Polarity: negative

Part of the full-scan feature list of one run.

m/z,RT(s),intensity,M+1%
761.588,1035,6.0e1,-
926.659,1035,3.9e1,-
766.618,1035,3.8e1,-
523.355,1035,3.3e1,-
743.487,1035,2.9e1,-
325.182,1035,2.2e1,-
905.679,1036,8.8e1,-
821.572,1036,6.2e1,-
911.653,1036,4.9e1,-
728.511,1036,4.4e1,-
993.706,1036,4.2e1,-
762.605,1036,3.3e1,-
972.671,1036,2.2e1,-
924.643,1036,7.1e1,-
861.629,1036,7.1e1,-
681.515,1036,6.6e1,-
711.517,1036,5.9e1,-
1001.604,1036,4.3e1,-
117.922,1036,4.1e1,-
952.667,1036,3.4e1,-
234.818,1036,3.0e1,-
559.499,1036,2.2e1,-
178.846,1036,2.1e1,-
483.338,1037,4.1e1,-
493.332,1037,3.5e1,-
835.613,1037,2.8e1,-
884.641,1037,2.6e1,-
713.511,1037,8.7e1,-
796.607,1037,6.8e1,-
959.659,1037,5.8e1,-
733.599,1037,3.3e1,-
870.631,1037,3.0e1,-
663.525,1037,2.7e1,-
800.610,1037,2.6e1,-
980.710,1037,2.3e1,-
848.610,1038,3.8e1,-
791.598,1038,3.3e1,-
808.595,1038,2.0e1,-
713.166,1038,2.0e1,-
927.660,1038,5.4e1,-
788.585,1038,5.3e1,-
743.530,1038,3.0e1,-
293.177,1038,2.6e1,-
1009.723,1039,4.8e1,-
164.837,1039,3.8e1,-
693.525,1039,3.4e1,-
709.541,1039,3.4e1,-
703.566,1039,4.2e1,-
438.337,1039,2.9e1,-
1001.572,1039,2.7e1,-
700.513,1040,8.7e1,59
741.517,1040,7.2e1,-
793.614,1040,5.5e1,-
199.805,1040,7.9e1,-
933.673,1040,7.4e1,-
815.594,1040,6.4e1,-
1037.721,1040,4.1e1,-
958.687,1040,4.1e1,-
809.596,1040,4.0e1,-
687.512,1040,3.9e1,-
906.670,1040,3.3e1,-
201.803,1040,2.2e1,-
153.869,1040,2.1e1,-
939.654,1041,5.7e1,-
721.542,1041,4.4e1,-
723.554,1041,4.4e1,-
585.405,1041,4.0e1,-
948.675,1041,3.4e1,-
675.539,1041,2.4e1,-
920.665,1041,7.5e1,-
787.594,1041,6.8e1,-
1035.714,1041,6.8e1,-
200.860,1041,4.0e1,-
762.586,1041,3.7e1,-
928.667,1041,3.7e1,-
172.833,1041,3.5e1,-
994.698,1041,2.5e1,-
849.586,1041,2.4e1,-
871.653,1042,6.4e1,-
797.619,1042,4.8e1,-
954.637,1042,2.8e1,-
132.904,1042,2.6e1,-
264.167,1042,2.4e1,-
571.375,1042,2.3e1,-
1050.775,1042,2.3e1,-
734.603,1042,2.3e1,-
952.666,1042,2.2e1,-
765.616,1042,8.4e1,-
482.337,1042,7.9e1,-
805.602,1042,6.0e1,-
829.615,1042,5.4e1,-
957.682,1042,5.4e1,-
759.581,1042,4.5e1,-
936.684,1042,4.3e1,-
827.601,1042,4.3e1,-
816.612,1042,3.6e1,-
529.426,1042,3.2e1,-
790.560,1042,3.0e1,-
713.505,1043,8.4e1,-
937.651,1043,8.3e1,-
905.665,1043,7.6e1,-
452.350,1043,7.0e1,-
695.542,1043,5.1e1,-
113.926,1043,4.4e1,-
761.615,1043,4.4e1,-
843.603,1043,4.3e1,-
801.592,1043,4.3e1,-
1036.732,1043,3.8e1,-
979.683,1043,3.8e1,58
720.567,1043,3.8e1,-
967.671,1043,2.9e1,-
821.561,1043,7.3e1,-
642.498,1043,6.4e1,-
803.567,1043,5.2e1,-
164.834,1043,3.3e1,-
922.640,1043,3.3e1,-
882.637,1043,2.9e1,-
751.590,1043,2.8e1,-
665.536,1043,2.7e1,-
965.663,1043,2.3e1,-
968.634,1043,1.7e1,-
914.662,1044,7.4e1,-
833.611,1044,6.2e1,-
667.509,1044,5.3e1,-
822.596,1044,3.7e1,-
828.608,1044,3.3e1,-
810.625,1044,2.7e1,-
713.177,1044,2.5e1,-
817.592,1044,5.9e1,52
789.583,1044,5.5e1,-
953.639,1044,4.5e1,-
827.587,1044,4.1e1,-
761.581,1045,6.2e1,-
840.610,1045,6.1e1,-
921.669,1045,5.6e1,-
735.543,1045,5.5e1,-
884.641,1045,3.3e1,-
977.684,1045,3.2e1,-
263.161,1045,6.6e1,-
985.605,1045,5.6e1,-
705.561,1045,5.3e1,-
907.653,1045,4.9e1,-
574.445,1045,3.9e1,-
453.330,1045,2.5e1,-
966.669,1045,2.2e1,-
963.675,1045,2.0e1,-
667.520,1046,5.3e1,-
965.646,1046,3.0e1,-
928.688,1046,2.7e1,-
844.613,1046,2.1e1,-
876.668,1046,5.9e1,-
951.663,1046,3.9e1,-
679.489,1046,1.9e1,-
117.926,1047,3.9e1,-
164.835,1047,3.9e1,-
881.636,1047,3.9e1,-
174.831,1047,1.9e1,-
905.681,1047,8.2e1,-
937.658,1047,7.2e1,-
939.645,1047,5.9e1,-
925.654,1047,4.4e1,81
961.638,1047,3.2e1,80
675.544,1047,3.1e1,-
823.627,1047,2.8e1,-
601.531,1047,2.0e1,-
853.581,1047,2.0e1,-
941.660,1048,3.9e1,-
910.655,1048,3.9e1,-
908.663,1048,3.3e1,-
101.931,1048,3.7e1,-
118.899,1048,3.4e1,-
895.629,1048,2.6e1,-
406.266,1048,2.3e1,-
792.573,1048,2.3e1,-
724.547,1048,2.2e1,-
1036.708,1049,4.5e1,-
848.606,1049,2.3e1,-
527.449,1049,5.1e1,-
934.659,1049,4.1e1,-
715.512,1049,3.9e1,-
747.554,1049,3.5e1,-
754.567,1049,3.0e1,-
264.170,1049,1.5e1,-
890.673,1050,8.7e1,-
791.579,1050,4.5e1,-
144.924,1050,3.4e1,-
978.673,1050,3.1e1,-
234.818,1050,2.9e1,-
339.199,1050,2.9e1,-
665.562,1050,2.0e1,-
878.653,1050,1.8e1,-
199.806,1050,8.8e1,-
937.643,1050,7.9e1,-
485.286,1050,4.9e1,-
1035.715,1050,4.6e1,-
906.659,1050,3.6e1,-
468.322,1050,3.4e1,-
1113.760,1050,2.6e1,-
405.263,1051,8.7e1,-
199.855,1051,2.1e1,-
